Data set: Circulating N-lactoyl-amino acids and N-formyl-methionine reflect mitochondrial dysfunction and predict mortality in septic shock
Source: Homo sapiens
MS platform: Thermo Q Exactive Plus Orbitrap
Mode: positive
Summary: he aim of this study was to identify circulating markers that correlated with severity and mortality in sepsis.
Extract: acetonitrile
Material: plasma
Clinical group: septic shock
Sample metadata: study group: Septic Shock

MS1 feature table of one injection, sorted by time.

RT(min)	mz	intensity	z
4.06	170.060	3.3e5	-
4.06	380.256	2.8e5	1
4.06	176.128	2.6e5	-
4.06	117.057	2.5e5	-
4.06	143.073	2.5e5	-
4.06	344.102	2.4e5	-
4.06	291.031	2.0e5	-
4.06	160.096	1.8e5	-
4.06	189.068	1.7e5	-
4.06	115.054	1.6e5	-
4.06	138.055	1.5e5	-
4.06	177.102	1.3e5	-
4.06	390.121	1.2e5	-
4.06	333.078	1.1e5	-
4.06	219.076	1.0e5	-
4.06	679.222	9.6e4	-
4.06	268.104	8.5e4	-
4.06	467.152	6.6e4	-
4.08	144.081	9.9e5	1
4.08	646.358	8.7e5	1
4.08	91.054	6.8e5	-
4.08	526.301	6.3e5	-
4.08	180.102	6.0e5	-
4.08	560.307	4.2e5	-
4.08	519.235	4.2e5	1
4.08	190.098	3.3e5	-
4.08	624.268	2.4e5	-
4.08	166.061	2.4e5	-
4.08	359.112	1.8e5	-
4.08	262.960	1.7e5	-
4.08	531.256	1.6e5	-
4.08	229.155	1.6e5	-
4.08	346.222	1.5e5	-
4.08	142.065	1.2e5	-
4.08	156.102	1.2e5	-
4.08	218.092	1.0e5	-
4.08	183.102	6.9e4	-
4.08	143.082	6.8e4	-
4.10	890.015	1.0e6	1
4.10	611.344	9.5e5	1
4.10	126.012	7.1e5	-
4.10	260.047	4.5e5	-
4.10	956.956	4.0e5	-
4.10	287.160	3.5e5	-
4.10	297.005	3.5e5	-
4.10	203.053	2.5e5	-
4.10	453.152	2.4e5	-
4.10	74.024	2.2e5	-
4.10	430.161	2.1e5	-
4.10	317.103	1.7e5	-
4.10	321.181	1.7e5	-
4.10	609.328	1.7e5	-
4.10	643.333	1.2e5	-
4.10	470.228	1.2e5	-
4.10	470.095	1.2e5	-
4.10	813.857	1.1e5	-
4.10	220.108	9.9e4	-
4.10	436.122	9.7e4	-
4.10	176.139	7.8e4	-
4.10	303.170	6.8e4	-
4.10	116.082	6.7e4	-
4.10	93.021	6.0e4	-
4.10	96.044	5.5e4	-
4.12	167.084	1.2e6	-
4.12	91.054	1.1e6	-
4.12	247.048	9.9e5	-
4.12	210.050	9.5e5	-
4.12	253.056	7.9e5	-
4.12	593.333	7.6e5	1
4.12	190.086	7.0e5	-
4.12	261.094	6.7e5	-
4.12	207.113	6.0e5	-
4.12	911.997	5.0e5	1
4.12	121.078	4.8e5	-
4.12	163.086	4.0e5	-
4.12	77.038	3.9e5	-
4.12	198.062	3.9e5	-
4.12	275.124	3.0e5	-
4.12	174.055	2.9e5	-
4.12	359.124	2.8e5	-
4.12	451.136	2.8e5	1
4.12	234.167	2.7e5	-
4.12	93.070	2.6e5	-
4.12	659.329	2.5e5	1
4.12	306.986	2.2e5	-
4.12	115.075	2.1e5	-
4.12	144.982	2.1e5	-
4.12	282.027	2.1e5	-
4.12	79.054	2.0e5	-
4.12	148.076	2.0e5	-
4.12	617.330	1.8e5	1
4.12	423.126	1.8e5	-
4.12	102.046	1.8e5	-
4.12	477.213	1.7e5	-
4.12	121.065	1.7e5	-
4.12	183.076	1.5e5	-
4.12	758.569	1.4e5	1
4.12	164.925	1.3e5	-
4.12	104.062	1.3e5	-
4.12	668.400	1.3e5	-
4.12	105.070	1.3e5	-
4.12	210.090	1.2e5	-
4.12	164.071	1.2e5	-
4.12	478.198	9.6e4	-
4.12	675.324	9.2e4	-
4.12	666.385	8.6e4	-
4.12	501.198	7.4e4	-
4.12	224.095	7.3e4	-
4.12	375.098	5.7e4	-
4.12	139.988	5.5e4	-
4.12	284.023	5.3e4	-
4.14	723.881	9.3e5	1
4.14	894.010	7.1e5	1
4.14	685.924	6.8e5	-
4.14	915.993	4.0e5	-
4.14	319.069	4.0e5	-
4.14	228.026	3.8e5	-
4.14	85.028	3.6e5	-
4.14	912.930	3.2e5	-
4.14	371.124	3.0e5	-
4.14	214.143	2.8e5	-
4.14	687.921	2.4e5	-
4.14	86.060	2.0e5	-
4.14	188.034	1.5e5	-
4.14	794.469	1.5e5	-
4.14	99.067	1.1e5	-
4.14	917.991	1.1e5	-
4.14	764.877	1.1e5	-
4.14	158.118	1.1e5	-
4.14	513.299	9.8e4	-
4.14	244.001	9.7e4	-
4.14	150.055	8.5e4	-
4.14	188.176	8.1e4	-
4.14	78.655	5.8e4	-
4.14	933.977	5.3e4	-
4.16	296.149	1.3e6	-
4.16	646.416	4.6e5	1
4.16	591.318	2.2e5	-
4.16	546.326	2.1e5	-
4.16	651.371	2.1e5	-
4.16	872.986	2.0e5	-
4.16	74.071	1.9e5	-
4.16	206.045	1.8e5	-
4.16	339.166	1.3e5	-
4.16	297.106	1.3e5	-
4.16	502.117	1.2e5	-
4.16	149.019	1.2e5	-
4.16	629.389	1.1e5	-
4.16	765.867	1.0e5	-
4.16	769.831	9.9e4	-
4.16	257.155	9.3e4	-
4.16	760.584	8.0e4	-
4.18	154.061	7.0e5	-
4.18	344.194	2.0e5	-
4.18	363.126	1.9e5	-
4.18	135.003	1.2e5	-
4.18	203.139	1.1e5	-
4.18	130.097	5.7e4	-
4.18	189.160	5.4e4	-
4.20	256.118	8.0e5	1
4.20	817.020	4.3e5	-
4.20	248.078	2.7e5	2
4.20	173.092	2.4e5	-
4.20	154.050	2.1e5	-
4.20	446.259	2.1e5	-
4.20	309.142	1.7e5	-
4.20	303.084	1.5e5	-
4.20	233.151	1.4e5	-
4.20	254.136	1.1e5	-
4.20	138.013	7.7e4	-
4.22	402.233	5.0e5	-
4.22	257.074	3.7e5	-
4.22	495.148	3.6e5	1
4.22	304.212	3.2e5	1
4.22	326.146	3.1e5	-
4.22	88.316	1.3e5	-
4.22	273.048	1.3e5	-
4.22	153.066	1.1e5	-
4.22	223.021	1.1e5	-
4.22	746.901	1.1e5	-
4.22	226.082	8.8e4	-
4.22	317.056	5.7e4	-
4.24	985.946	1.0e6	1
4.24	358.207	7.2e5	-
4.24	981.950	5.8e5	1
4.24	86.098	5.6e5	-
4.24	191.081	4.1e5	1
4.24	86.100	3.6e5	-
4.24	248.043	1.1e5	-
4.24	192.089	1.0e5	-
4.24	311.146	7.9e4	-
4.26	173.128	5.0e5	-
4.26	319.136	3.2e5	-
4.26	366.187	2.4e5	-
4.26	104.769	2.3e5	-
4.26	188.092	2.0e5	-
4.26	184.064	1.7e5	-
4.26	87.093	1.4e5	-
4.26	412.197	8.7e4	-
4.26	162.055	7.0e4	-
